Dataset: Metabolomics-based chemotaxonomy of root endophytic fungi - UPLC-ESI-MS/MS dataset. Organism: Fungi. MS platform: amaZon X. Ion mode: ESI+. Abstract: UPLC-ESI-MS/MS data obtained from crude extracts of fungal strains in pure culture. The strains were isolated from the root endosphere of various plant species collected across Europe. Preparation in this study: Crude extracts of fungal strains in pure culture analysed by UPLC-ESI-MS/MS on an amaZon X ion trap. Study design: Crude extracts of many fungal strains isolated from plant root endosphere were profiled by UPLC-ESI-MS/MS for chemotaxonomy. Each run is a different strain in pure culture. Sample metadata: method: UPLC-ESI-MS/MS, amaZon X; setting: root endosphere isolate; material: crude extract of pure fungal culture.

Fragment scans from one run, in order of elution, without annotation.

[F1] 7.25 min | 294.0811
217.1179 (1.000)
209.1174 (0.854)
183.0484 (0.320)
275.1497 (0.193)
189.1989 (0.165)
261.1057 (0.134)
205.0924 (0.107)
107.1080 (0.107)
155.1065 (0.101)
137.1758 (0.083)
218.1143 (0.073)
177.0149 (0.073)
210.1117 (0.068)
187.1076 (0.067)

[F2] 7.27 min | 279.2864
195.0486 (1.000)
261.1179 (0.434)
218.9948 (0.189)
134.9522 (0.155)
201.1327 (0.135)
151.0266 (0.133)
190.0844 (0.100)
205.0143 (0.099)
260.1337 (0.090)
207.1470 (0.083)
111.0844 (0.077)
224.2406 (0.076)
155.1847 (0.074)
241.1157 (0.074)

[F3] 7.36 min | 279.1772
135.1112 (1.000)
149.1391 (0.901)
231.1705 (0.774)
259.2050 (0.679)
161.1477 (0.673)
249.2045 (0.637)
221.1062 (0.561)
241.1525 (0.524)
175.0997 (0.522)
195.1181 (0.497)
207.1000 (0.455)
163.0936 (0.403)
165.0654 (0.394)
179.1501 (0.357)

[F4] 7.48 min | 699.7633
680.1880 (1.000)
682.2313 (0.898)
681.3452 (0.637)
662.1759 (0.326)
683.3079 (0.275)
664.2053 (0.272)
663.2177 (0.262)
572.2097 (0.250)
654.2812 (0.232)
669.1895 (0.201)
637.3137 (0.200)
636.2552 (0.196)
677.7676 (0.195)
653.1996 (0.192)

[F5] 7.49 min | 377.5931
359.1596 (1.000)
333.1905 (0.743)
358.1750 (0.584)
360.1624 (0.388)
332.2258 (0.336)
350.0481 (0.322)
277.0947 (0.248)
251.1945 (0.203)
315.3134 (0.188)
279.1375 (0.150)
313.0953 (0.147)
336.1121 (0.138)
334.2853 (0.136)
252.0141 (0.130)

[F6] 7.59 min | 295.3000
277.2059 (1.000)
168.0592 (0.485)
207.0994 (0.404)
169.0755 (0.301)
275.0989 (0.299)
179.1172 (0.296)
224.1076 (0.275)
263.1827 (0.261)
189.1161 (0.219)
109.0743 (0.199)
165.0414 (0.187)
225.0529 (0.178)
167.0253 (0.160)
221.1012 (0.159)

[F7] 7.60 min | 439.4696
421.2342 (1.000)
285.1545 (0.375)
403.2461 (0.258)
422.2389 (0.235)
420.2841 (0.142)
267.1645 (0.139)
284.1662 (0.130)
283.1806 (0.107)
369.1501 (0.091)
351.2077 (0.075)
393.1933 (0.070)
265.1356 (0.069)
365.1772 (0.067)
423.1834 (0.060)

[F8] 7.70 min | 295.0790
277.1815 (1.000)
275.1310 (0.854)
169.0829 (0.372)
125.0851 (0.305)
207.1190 (0.248)
221.1202 (0.231)
187.0855 (0.224)
224.0982 (0.215)
183.0294 (0.208)
109.1329 (0.168)
209.1360 (0.159)
168.0585 (0.148)
161.1116 (0.138)
127.0208 (0.138)

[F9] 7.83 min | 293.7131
169.0916 (1.000)
221.0888 (0.727)
275.1204 (0.650)
207.0718 (0.351)
107.1296 (0.329)
167.0433 (0.317)
181.0794 (0.294)
183.0642 (0.241)
139.0906 (0.236)
233.0741 (0.233)
223.1065 (0.216)
243.0522 (0.191)
276.1417 (0.175)
173.1147 (0.169)

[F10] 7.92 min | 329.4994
311.1762 (1.000)
312.1991 (0.213)
265.1424 (0.176)
225.1362 (0.138)
293.1357 (0.117)
283.1804 (0.098)
209.1351 (0.080)
226.2410 (0.057)
223.1050 (0.055)
243.1575 (0.054)
255.0806 (0.039)
275.0923 (0.038)
237.1036 (0.036)
251.1335 (0.035)

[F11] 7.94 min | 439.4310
285.1571 (1.000)
267.1438 (0.508)
284.1544 (0.360)
421.2306 (0.326)
283.1711 (0.285)
286.1482 (0.197)
265.1751 (0.179)
403.2425 (0.128)
268.1581 (0.110)
419.2852 (0.072)
293.2003 (0.069)
155.1187 (0.067)
422.2757 (0.065)
385.2231 (0.057)

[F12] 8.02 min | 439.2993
285.1516 (1.000)
283.1509 (0.276)
267.1684 (0.244)
284.1732 (0.234)
421.2805 (0.232)
286.1842 (0.177)
419.2000 (0.103)
422.2543 (0.088)
155.1171 (0.073)
265.1712 (0.062)
403.2744 (0.058)
393.2601 (0.054)
268.0716 (0.042)
420.2628 (0.035)
